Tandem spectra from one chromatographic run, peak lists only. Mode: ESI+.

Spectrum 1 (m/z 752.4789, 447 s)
233.0807 (9), 261.2217 (6), 279.2341 (31), 296.2594 (54), 297.2545 (59), 383.1532 (49), 384.1556 (6), 439.2157 (100), 441.2191 (6), 696.2489 (17)

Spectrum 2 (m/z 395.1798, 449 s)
100.1132 (2), 395.1765 (100)

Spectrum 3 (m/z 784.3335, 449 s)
235.0926 (8), 346.2794 (5), 471.1067 (4), 611.1666 (6), 623.1458 (3), 667.2028 (15), 679.2123 (42), 711.2104 (3), 711.2343 (8), 735.2794 (100)

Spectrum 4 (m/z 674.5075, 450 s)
71.0887 (10), 89.0619 (22), 133.0855 (18), 177.1159 (15), 205.1392 (7), 377.2711 (8), 609.3313 (16), 621.4404 (16), 657.4741 (46), 674.5148 (100)

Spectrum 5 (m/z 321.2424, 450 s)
43.0590 (38), 55.0569 (14), 67.0187 (16), 91.0545 (18), 99.0756 (19), 105.0336 (20), 105.0720 (33), 131.0831 (29), 205.1621 (100), 289.0851 (22)

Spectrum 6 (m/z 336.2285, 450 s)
79.0578 (16), 94.0728 (24), 95.0838 (30), 133.0963 (7), 336.2262 (100)

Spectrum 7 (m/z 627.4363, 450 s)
95.0882 (10), 133.0654 (7), 163.0759 (11), 172.1269 (10), 263.2370 (19), 280.2645 (48), 281.2497 (13), 298.2781 (100), 330.1704 (49), 331.2271 (7)

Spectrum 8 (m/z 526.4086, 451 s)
109.1015 (2), 133.0696 (5), 135.1155 (2), 169.0871 (14), 227.2049 (10), 229.1503 (8), 256.2650 (30), 274.2857 (2), 297.1678 (6), 526.4128 (100)

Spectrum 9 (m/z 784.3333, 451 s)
233.0880 (3), 501.1690 (4), 623.1634 (4), 667.2059 (14), 679.1860 (7), 679.2136 (31), 679.2479 (3), 711.2117 (3), 732.9452 (3), 735.2794 (100)

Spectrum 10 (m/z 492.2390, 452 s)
105.0686 (27), 107.0503 (38), 116.9687 (24), 133.0653 (51), 159.0820 (27), 163.0757 (78), 195.0371 (100), 295.1336 (20), 457.2105 (28), 492.2461 (66)

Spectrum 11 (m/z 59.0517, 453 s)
42.0139 (17), 43.0204 (100), 44.0284 (3)

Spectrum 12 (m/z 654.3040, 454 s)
107.0510 (12), 145.0626 (13), 163.0778 (13), 196.1327 (16), 210.1479 (18), 308.2984 (21), 324.2846 (9), 325.1384 (9), 325.2948 (29), 654.3063 (100)

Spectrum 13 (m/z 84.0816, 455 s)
41.0324 (4), 41.0418 (24), 42.0370 (100), 43.0565 (16), 57.9364 (8), 67.9914 (3), 68.0491 (5)

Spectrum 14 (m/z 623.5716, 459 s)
95.0852 (9), 245.2277 (23), 263.2334 (15), 263.2460 (11), 273.2530 (11), 280.2636 (86), 281.2464 (14), 291.2702 (25), 298.2752 (69), 308.2975 (100)

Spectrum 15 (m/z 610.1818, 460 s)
147.0648 (18), 183.1407 (39), 221.0830 (21), 267.0018 (23), 279.2289 (25), 279.2364 (20), 280.2709 (13), 297.2452 (67), 355.0661 (100), 400.9830 (40)

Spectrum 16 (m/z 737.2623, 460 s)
137.0615 (11), 339.1256 (40), 341.0673 (11), 341.1409 (10), 367.1117 (23), 397.1337 (43), 422.2018 (25), 663.2026 (24), 681.2264 (100), 681.2673 (12)

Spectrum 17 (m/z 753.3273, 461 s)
165.0539 (10), 221.1186 (100), 438.1979 (31), 439.2153 (16), 477.1621 (61), 531.1960 (10), 533.2133 (11), 697.2239 (11), 697.2825 (9), 735.5391 (9)

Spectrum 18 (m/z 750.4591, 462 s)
183.1358 (4), 203.1008 (5), 205.0828 (5), 247.0942 (3), 279.2331 (13), 297.2430 (13), 369.1277 (3), 381.1296 (19), 381.1470 (4), 437.1952 (100)

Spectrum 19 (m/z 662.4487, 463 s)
73.0300 (11), 89.0634 (4), 145.1051 (3), 209.1243 (2), 247.2068 (7), 249.1277 (4), 291.2305 (9), 491.2834 (10), 662.4481 (100)

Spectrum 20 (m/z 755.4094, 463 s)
205.0915 (2), 221.1127 (4), 222.1209 (5), 319.2218 (100), 437.2027 (9), 438.1823 (2), 439.2014 (5), 459.1812 (43), 479.1682 (9), 682.2305 (28)

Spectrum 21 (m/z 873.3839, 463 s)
203.1048 (2), 205.0911 (1), 351.1269 (3), 381.1311 (12), 437.1924 (100), 838.4719 (5), 873.3904 (2)

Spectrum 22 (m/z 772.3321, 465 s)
221.1189 (8), 329.1028 (20), 341.1005 (31), 357.1345 (12), 359.1481 (9), 397.1635 (32), 451.1448 (21), 643.1696 (8), 671.2382 (33), 699.2404 (100)

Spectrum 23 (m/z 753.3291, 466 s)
221.1178 (100), 235.1362 (8), 395.1621 (10), 477.1520 (32), 653.2325 (9), 665.2454 (13), 680.2214 (16), 697.2631 (10), 721.3002 (82), 735.4797 (10)

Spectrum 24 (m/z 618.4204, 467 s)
73.0326 (20), 109.0990 (2), 163.1054 (3), 165.0939 (9), 211.1315 (7), 322.2430 (12), 395.2072 (14), 573.4058 (17), 618.4295 (100)

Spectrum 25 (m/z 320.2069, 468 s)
75.0263 (2), 95.0857 (3), 104.9840 (5), 118.9987 (7), 121.0129 (76), 137.0096 (4), 203.0918 (33), 274.2020 (2), 285.1694 (100)

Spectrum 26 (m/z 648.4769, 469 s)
109.0972 (26), 307.2657 (41), 319.2243 (27), 319.2437 (42), 324.2907 (100), 325.2857 (55), 631.4291 (51), 631.4521 (30), 631.4791 (25), 648.4854 (26)

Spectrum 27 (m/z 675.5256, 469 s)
346.2690 (100), 657.3982 (2), 657.4742 (7)

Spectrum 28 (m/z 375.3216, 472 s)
46.0677 (100), 80.0492 (8), 81.0691 (38), 81.0729 (15), 121.0670 (9), 133.0600 (29)

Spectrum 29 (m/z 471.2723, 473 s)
57.0352 (2), 71.0857 (1), 81.0700 (1), 243.2284 (5), 299.2574 (100), 349.1771 (6), 435.3501 (7), 443.3227 (3), 453.3203 (4), 453.3474 (14)

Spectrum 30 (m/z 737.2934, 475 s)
285.0782 (19), 339.1165 (35), 341.1433 (16), 353.1422 (14), 384.3177 (19), 473.1332 (13), 625.1649 (10), 625.2055 (14), 681.2262 (100), 681.2484 (15)

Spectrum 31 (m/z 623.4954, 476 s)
131.0891 (27), 133.1032 (28), 137.1276 (28), 212.1613 (17), 263.2309 (87), 275.1984 (40), 280.2632 (100), 292.2264 (15), 292.2397 (20), 623.4864 (45)

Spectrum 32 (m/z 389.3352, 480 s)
60.0828 (100), 74.0979 (14), 77.0403 (11), 91.0517 (11), 95.0827 (16), 105.0725 (20), 147.0822 (17), 166.0760 (41), 181.0824 (16), 227.1186 (30)

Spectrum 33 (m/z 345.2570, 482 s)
41.0443 (7), 57.0740 (35), 100.0744 (40), 100.0791 (6), 109.1010 (2), 155.0711 (17), 156.1403 (100), 328.0812 (12)

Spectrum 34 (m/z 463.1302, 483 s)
73.0490 (8), 149.0441 (10), 207.0319 (45), 223.0634 (49), 265.0203 (17), 267.0006 (20), 281.0510 (100), 297.0793 (15), 355.0708 (28), 371.1035 (8)

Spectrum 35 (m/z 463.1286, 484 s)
73.0476 (10), 149.0464 (8), 207.0330 (60), 223.0627 (45), 248.9877 (8), 266.9997 (16), 281.0508 (100), 297.0815 (7), 299.0656 (8), 355.0739 (20)

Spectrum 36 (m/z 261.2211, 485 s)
79.0546 (53), 81.0728 (35), 91.0558 (77), 93.0701 (100), 105.0685 (42), 107.0836 (39), 119.0864 (48), 121.1003 (40), 149.1287 (40), 261.2186 (68)

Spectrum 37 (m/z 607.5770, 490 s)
81.0727 (3), 121.1041 (2), 207.2123 (3), 277.2194 (3), 301.2917 (10), 308.1795 (5), 319.2988 (25), 334.2417 (3), 336.3232 (100), 590.3991 (3)

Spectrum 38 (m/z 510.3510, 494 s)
86.0974 (12), 105.0719 (7), 107.0498 (17), 133.0616 (13), 145.0622 (10), 147.0812 (12), 184.0725 (100), 254.2482 (7), 256.2581 (8), 313.2793 (8)

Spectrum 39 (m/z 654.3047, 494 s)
60.0837 (49), 133.0641 (100), 163.0729 (96), 199.1345 (100), 254.2459 (50), 325.1471 (85), 375.3127 (46), 401.2568 (47), 595.3777 (58), 601.4572 (97)

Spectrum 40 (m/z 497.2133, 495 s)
149.0610 (22), 205.1241 (100), 261.0720 (22), 325.2753 (40), 353.0651 (16), 409.1257 (68), 461.4058 (12), 465.1823 (42), 465.2001 (63), 480.3854 (16)

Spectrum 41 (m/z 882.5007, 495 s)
127.0411 (6), 173.1573 (16), 229.1451 (12), 337.1552 (9), 343.2082 (5), 355.1783 (20), 451.2212 (8), 469.2528 (46), 847.4436 (22), 882.4953 (100)

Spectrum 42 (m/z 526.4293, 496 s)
45.0361 (12), 87.0540 (4), 89.0598 (49), 133.0854 (49), 177.1117 (20), 195.1186 (5), 221.1487 (8), 283.1771 (20), 327.1999 (100), 509.3996 (26)

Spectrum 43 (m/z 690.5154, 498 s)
169.0266 (13), 277.2097 (12), 299.2582 (100), 393.2387 (33), 411.2389 (14), 411.3191 (14), 672.4469 (14), 672.5201 (14), 673.4399 (14), 690.5068 (39)

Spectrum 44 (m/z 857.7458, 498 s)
299.2371 (99), 299.7391 (13), 436.2579 (8), 438.8619 (100), 439.3728 (26), 577.3498 (9), 578.3718 (18), 578.4943 (50), 578.9794 (8), 579.0049 (17)

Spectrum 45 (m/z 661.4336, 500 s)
195.0624 (9), 229.0885 (32), 283.1198 (9), 301.1335 (18), 302.2397 (30), 336.1832 (100), 381.2892 (12), 382.1900 (27), 607.3981 (12), 643.4015 (13)

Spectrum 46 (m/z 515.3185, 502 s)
74.0330 (2), 83.0900 (1), 207.1704 (1), 208.1739 (5), 326.2825 (1), 403.1035 (4), 479.3461 (1), 515.3206 (100)

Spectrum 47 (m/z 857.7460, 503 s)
299.2381 (100), 299.7398 (13), 438.8625 (88), 439.3703 (20), 439.3969 (3), 578.3919 (4), 578.4898 (51), 578.9892 (35), 579.2907 (12), 718.1340 (18)

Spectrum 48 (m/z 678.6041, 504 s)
217.1572 (11), 278.1088 (12), 280.2611 (12), 345.3180 (17), 363.3254 (92), 381.3377 (100), 399.1799 (22), 399.3095 (11), 399.3524 (33), 625.4432 (34)

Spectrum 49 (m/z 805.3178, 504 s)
149.0615 (2), 163.0784 (2), 203.1003 (5), 205.1232 (13), 261.0700 (4), 261.0829 (2), 299.0827 (2), 409.1265 (21), 451.2208 (8), 465.1897 (100)

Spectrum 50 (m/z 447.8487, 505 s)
81.0701 (6), 157.0005 (9), 163.1133 (9), 170.0144 (15), 170.0263 (12), 184.0280 (6), 198.0465 (7), 226.0811 (16), 240.0944 (11), 337.1959 (100)

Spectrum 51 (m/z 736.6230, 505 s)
205.1905 (21), 245.2275 (19), 263.2379 (45), 280.2675 (100), 411.3692 (22), 439.3107 (28), 439.3473 (11), 457.2322 (11), 457.3193 (17), 736.6209 (16)

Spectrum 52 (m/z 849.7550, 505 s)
291.2482 (26), 291.7501 (12), 430.8649 (22), 430.8808 (12), 431.3715 (10), 439.8901 (14), 570.4963 (100), 570.5349 (6), 570.9945 (59), 571.0613 (6)

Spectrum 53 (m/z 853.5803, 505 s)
280.2666 (23), 313.2723 (97), 331.2872 (100), 539.2774 (37), 539.2990 (36), 556.2866 (18), 557.3065 (61), 570.5079 (28), 571.0258 (27), 574.3447 (36)

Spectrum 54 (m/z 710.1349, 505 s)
291.2432 (86), 291.7528 (18), 300.2538 (43), 302.2344 (26), 413.3150 (29), 423.2535 (9), 430.8745 (64), 431.3782 (9), 570.4962 (100), 692.5081 (12)

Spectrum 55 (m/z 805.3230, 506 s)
205.1226 (33), 261.0716 (8), 291.2458 (4), 409.1284 (31), 451.2149 (6), 465.1871 (100), 770.5715 (4), 787.2767 (5), 787.3071 (17), 805.3167 (8)

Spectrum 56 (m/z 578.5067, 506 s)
245.2210 (20), 263.2378 (35), 280.2681 (10), 281.2532 (23), 281.2690 (12), 299.2330 (100), 299.7348 (22), 438.8596 (32), 439.3637 (12), 560.4418 (19)

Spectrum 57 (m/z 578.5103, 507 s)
245.2242 (16), 263.2337 (32), 280.2642 (30), 281.2647 (17), 282.2696 (10), 299.2368 (100), 299.7345 (16), 437.3344 (7), 438.8622 (34), 560.4365 (8)

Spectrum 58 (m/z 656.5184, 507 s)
81.0705 (8), 109.1055 (15), 302.2477 (23), 317.2895 (12), 377.2690 (100), 377.2974 (9), 585.4434 (9), 621.4648 (12), 621.4907 (16), 638.5307 (19)

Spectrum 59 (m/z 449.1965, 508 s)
157.1058 (5), 201.0930 (5), 203.1044 (32), 215.1094 (4), 217.0854 (10), 231.0841 (5), 231.1020 (28), 233.0738 (5), 393.1380 (7), 449.1933 (100)

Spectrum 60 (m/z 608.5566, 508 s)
95.0862 (15), 135.1129 (11), 156.1438 (10), 189.1655 (10), 245.2293 (44), 263.2394 (76), 280.2643 (100), 303.2150 (11), 323.2254 (11), 329.2394 (13)

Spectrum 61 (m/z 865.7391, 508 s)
280.2631 (34), 304.2549 (25), 306.7359 (20), 307.2213 (100), 446.8467 (30), 447.3507 (36), 586.4767 (97), 586.9886 (83), 829.6165 (25), 847.6072 (42)

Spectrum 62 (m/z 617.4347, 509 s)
105.0701 (3), 291.2016 (5), 337.2043 (3), 338.2685 (3), 339.2941 (4), 340.2933 (4), 582.4590 (3), 599.4306 (3), 600.4408 (6), 617.4376 (100)

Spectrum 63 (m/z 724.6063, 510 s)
245.2271 (4), 263.2358 (5), 280.2627 (10), 317.2861 (2), 335.2919 (4), 353.3073 (10), 409.3297 (50), 427.3411 (100), 445.3484 (7), 724.6020 (36)

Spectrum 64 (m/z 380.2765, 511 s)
81.0191 (55), 94.0253 (83), 100.0747 (25), 100.1196 (16), 150.0850 (52), 164.1005 (21), 175.1506 (24), 222.1431 (100), 334.1751 (63), 334.1958 (23)

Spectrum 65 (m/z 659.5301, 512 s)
81.0208 (26), 192.1368 (26), 193.1432 (100), 221.1367 (34), 222.1495 (92), 238.1395 (43), 334.1873 (78), 334.2737 (49), 380.1885 (94), 380.2731 (84)

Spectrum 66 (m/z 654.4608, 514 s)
121.0689 (58), 133.0649 (75), 145.0657 (63), 159.0799 (66), 163.0742 (100), 280.2706 (58), 305.1342 (46), 323.2041 (63), 375.3220 (68), 654.4578 (89)

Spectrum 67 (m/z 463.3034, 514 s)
117.0329 (12), 145.0287 (28), 165.0914 (9), 177.0540 (100), 195.0249 (10), 300.2649 (7), 410.3444 (15), 427.3610 (17), 428.3309 (7), 428.3554 (24)

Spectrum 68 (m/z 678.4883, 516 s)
107.0907 (5), 175.1082 (8), 277.2162 (8), 291.2350 (16), 293.2029 (16), 313.2666 (11), 351.2574 (23), 381.3394 (22), 643.4529 (69), 678.4823 (100)

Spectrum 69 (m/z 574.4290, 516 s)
203.1806 (5), 239.2359 (33), 242.2373 (5), 242.2497 (10), 285.1723 (8), 313.2737 (79), 331.2903 (27), 501.4178 (8), 556.4595 (25), 574.4277 (100)

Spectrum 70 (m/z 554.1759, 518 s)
73.0475 (12), 207.0331 (27), 223.0632 (50), 265.0221 (6), 266.9998 (46), 281.0493 (47), 297.0803 (9), 341.0130 (8), 355.0709 (91), 371.0995 (100)

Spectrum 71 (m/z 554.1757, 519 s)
73.0477 (12), 147.0678 (3), 207.0329 (28), 223.0632 (34), 266.9998 (47), 281.0504 (46), 297.0837 (5), 341.0223 (4), 355.0703 (100), 371.1012 (60)

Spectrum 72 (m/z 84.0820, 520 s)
41.0416 (25), 42.0366 (100), 43.0567 (10), 57.9356 (4), 68.0500 (2)

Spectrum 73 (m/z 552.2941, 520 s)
107.0480 (39), 121.0645 (27), 133.0650 (94), 145.0630 (31), 147.0800 (32), 163.0760 (100), 189.0880 (29), 203.1052 (31), 256.2644 (44), 552.2876 (70)

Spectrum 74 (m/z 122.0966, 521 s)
53.0423 (6), 65.0402 (5), 66.0474 (4), 77.0408 (28), 79.0554 (31), 81.0726 (6), 106.0667 (28), 107.0751 (15), 120.0833 (6), 122.0974 (100)

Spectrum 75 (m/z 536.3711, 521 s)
88.0768 (5), 102.0933 (3), 104.1070 (4), 184.0735 (10), 256.2637 (100), 257.2654 (11), 263.2388 (4), 280.2630 (8), 281.2677 (5), 536.3704 (19)

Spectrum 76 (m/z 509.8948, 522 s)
105.0691 (8), 107.0430 (16), 133.0643 (22), 145.0627 (23), 159.0786 (8), 163.0742 (10), 244.0973 (5), 254.2492 (2), 256.2610 (100)

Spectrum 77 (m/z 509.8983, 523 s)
88.0780 (5), 105.0688 (7), 119.0826 (6), 133.0663 (12), 145.0712 (9), 147.0787 (10), 163.0824 (6), 249.0956 (7), 256.2652 (100), 325.1335 (10)

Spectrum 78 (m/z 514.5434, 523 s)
88.0777 (1), 102.0895 (1), 103.0948 (1), 256.2609 (16), 257.2659 (88), 258.2680 (100), 259.2717 (43)

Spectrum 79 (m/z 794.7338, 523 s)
256.2610 (60), 278.2448 (41), 337.3452 (14), 411.8512 (47), 412.3474 (12), 538.9853 (26), 539.4745 (100), 539.9653 (14), 539.9852 (27), 567.4384 (45)

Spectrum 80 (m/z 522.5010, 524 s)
256.2599 (19), 266.2441 (16), 267.2493 (82), 278.2226 (16), 285.2762 (12), 394.8738 (100), 395.3757 (43), 403.8820 (48), 404.3822 (19), 522.5058 (79)

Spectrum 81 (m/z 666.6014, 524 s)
256.2675 (100), 393.3606 (49), 411.2802 (48), 411.3525 (100), 411.8572 (54), 539.4797 (64), 567.4525 (50), 607.4597 (37), 613.4778 (42), 648.6390 (56)

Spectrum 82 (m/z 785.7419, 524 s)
275.2359 (45), 275.7361 (16), 402.8616 (95), 403.3636 (29), 406.3188 (3), 411.8696 (6), 420.8558 (6), 530.4922 (100), 530.9930 (38), 625.5696 (6)

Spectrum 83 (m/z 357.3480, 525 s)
43.0226 (7), 60.0476 (4), 88.0743 (5), 102.0898 (83), 127.9782 (11), 256.2658 (12), 257.2622 (100)

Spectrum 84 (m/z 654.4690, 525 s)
133.0639 (33), 145.0653 (15), 147.0795 (22), 163.0746 (33), 181.0864 (16), 247.2434 (22), 265.2483 (16), 282.2786 (100), 373.1788 (20), 545.2600 (38)

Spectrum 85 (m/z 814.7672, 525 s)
121.0613 (2), 278.2458 (24), 279.2637 (2), 304.2595 (100), 371.3127 (3), 533.5086 (2), 559.5197 (7)

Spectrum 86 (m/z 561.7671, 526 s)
83.0877 (5), 88.0774 (5), 97.1036 (4), 109.1021 (6), 245.2260 (6), 247.2428 (10), 256.2642 (100), 263.2354 (7), 280.2627 (12), 282.2775 (24)

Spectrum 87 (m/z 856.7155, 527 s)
377.3822 (46), 395.3890 (100), 413.3995 (18), 413.4141 (10), 433.9049 (18), 434.4040 (13), 434.9021 (21), 574.5237 (12), 575.0306 (50), 575.5385 (63)

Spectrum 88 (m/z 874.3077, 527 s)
282.2796 (45), 304.2623 (71), 339.2071 (31), 340.2007 (41), 341.2065 (52), 451.8711 (86), 452.3762 (60), 592.0112 (22), 592.5051 (40), 593.0098 (100)

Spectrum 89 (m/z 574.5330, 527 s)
121.1012 (13), 264.2599 (15), 283.2792 (45), 293.2628 (100), 304.2563 (16), 433.8875 (41), 472.4059 (26), 538.4458 (42), 556.4655 (42), 574.5331 (22)

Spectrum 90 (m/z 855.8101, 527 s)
293.2646 (19), 293.7623 (5), 302.2720 (4), 304.2591 (12), 433.8964 (58), 434.3964 (22), 442.9063 (4), 443.4065 (4), 574.5324 (100), 575.0322 (67)

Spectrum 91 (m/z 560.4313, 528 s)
57.0725 (2), 80.0522 (13), 89.0599 (9), 149.0234 (100), 205.0876 (23), 251.1881 (53), 279.1612 (50), 304.2654 (20)

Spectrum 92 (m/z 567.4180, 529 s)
248.2449 (11), 249.2480 (13), 266.2557 (11), 267.2591 (16), 268.2621 (11), 282.2774 (19), 283.2833 (63), 284.2863 (100), 285.2881 (68), 286.2915 (19)

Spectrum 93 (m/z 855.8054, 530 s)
293.2628 (10), 433.9004 (47), 434.4020 (16), 442.8956 (5), 443.4014 (3), 574.4863 (3), 574.5328 (100), 575.0327 (60), 575.0661 (4), 837.5840 (4)

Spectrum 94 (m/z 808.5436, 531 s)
85.0643 (12), 211.0961 (24), 337.3469 (67), 365.3414 (21), 509.3716 (16), 509.3960 (16), 593.4417 (47), 611.4488 (100), 739.6021 (30), 808.5415 (23)

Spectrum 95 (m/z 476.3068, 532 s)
111.0405 (2), 116.9666 (21), 133.0678 (8), 133.0841 (10), 134.9816 (13), 195.0346 (100), 195.1244 (10), 313.2638 (6), 315.1967 (6), 476.3123 (32)

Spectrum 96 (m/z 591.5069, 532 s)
192.1836 (21), 282.2806 (66), 283.2842 (68), 284.2901 (37), 292.2616 (28), 309.3037 (29), 310.3007 (34), 338.2012 (46), 339.2004 (100), 340.2087 (24)

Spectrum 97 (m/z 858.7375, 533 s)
97.1014 (4), 111.1159 (4), 125.1333 (3), 137.1304 (2), 139.1476 (3), 361.3839 (12), 379.3911 (71), 397.4030 (20), 415.4124 (100), 577.4586 (31)

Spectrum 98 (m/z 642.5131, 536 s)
89.0611 (11), 133.0852 (16), 177.1105 (8), 318.2771 (8), 360.3242 (19), 545.4249 (9), 607.4189 (31), 625.4988 (13), 625.5205 (10), 642.5140 (100)

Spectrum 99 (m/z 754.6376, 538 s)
282.2823 (19), 417.2182 (23), 437.3575 (37), 437.3818 (11), 455.3712 (100), 455.3954 (17), 473.2876 (32), 473.3287 (8), 473.3669 (7), 736.6375 (8)

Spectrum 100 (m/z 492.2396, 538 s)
105.0715 (35), 107.0492 (70), 121.0658 (28), 133.0644 (82), 145.0641 (42), 147.0805 (18), 163.0743 (100), 171.0816 (19), 189.0931 (30), 325.1398 (44)

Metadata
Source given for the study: unidentified soil organisms
MS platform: TripleTOF 5600
Method: positive mode, TripleTOF 5600
Material: soil
Project: Nitrogen deposition soil samples
Keywords: untargeted soil metabolomics
